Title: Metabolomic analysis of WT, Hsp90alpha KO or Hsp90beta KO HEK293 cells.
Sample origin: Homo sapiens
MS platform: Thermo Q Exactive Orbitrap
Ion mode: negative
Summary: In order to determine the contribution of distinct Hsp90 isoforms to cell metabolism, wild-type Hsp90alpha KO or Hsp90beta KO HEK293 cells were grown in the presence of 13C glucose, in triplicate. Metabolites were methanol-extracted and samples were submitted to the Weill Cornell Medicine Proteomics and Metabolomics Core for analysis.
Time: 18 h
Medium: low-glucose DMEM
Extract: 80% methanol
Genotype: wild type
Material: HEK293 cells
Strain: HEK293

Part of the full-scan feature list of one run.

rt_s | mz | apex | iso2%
792 | 78.959 | 1.8e6 | -
792 | 177.040 | 1.7e6 | -
792 | 570.067 | 1.7e6 | -
792 | 565.050 | 1.6e6 | -
792 | 508.998 | 1.4e6 | -
792 | 293.486 | 1.3e6 | -
792 | 265.043 | 1.2e6 | -
792 | 574.080 | 1.0e6 | -
792 | 252.491 | 9.7e5 | 4
792 | 431.039 | 9.3e5 | 4
792 | 130.087 | 9.1e5 | -
792 | 603.968 | 8.9e5 | 11
792 | 568.060 | 7.9e5 | -
792 | 259.022 | 7.6e5 | 6
792 | 575.084 | 7.1e5 | -
792 | 587.982 | 6.3e5 | 22
792 | 567.057 | 5.2e5 | -
792 | 265.984 | 4.6e5 | -
793 | 571.070 | 4.2e6 | -
793 | 511.005 | 4.2e6 | 6
793 | 573.077 | 1.4e6 | -
793 | 217.003 | 1.1e6 | -
796 | 134.047 | 1.0e6 | -
799 | 96.970 | 9.0e6 | -
803 | 402.995 | 8.2e6 | 30
803 | 408.012 | 7.1e6 | 6
803 | 406.005 | 2.2e6 | -
803 | 407.008 | 1.0e6 | -
803 | 500.972 | 9.8e5 | 30
804 | 175.036 | 2.1e6 | -
809 | 175.036 | 3.7e6 | -
809 | 338.067 | 1.0e6 | -
809 | 273.013 | 4.9e5 | 8
810 | 132.030 | 1.2e6 | 9
817 | 275.010 | 6.7e5 | -
817 | 306.067 | 6.4e5 | -
819 | 305.069 | 1.1e7 | -
819 | 611.150 | 8.8e6 | 10
819 | 96.970 | 5.5e6 | -
819 | 402.011 | 1.8e6 | 10
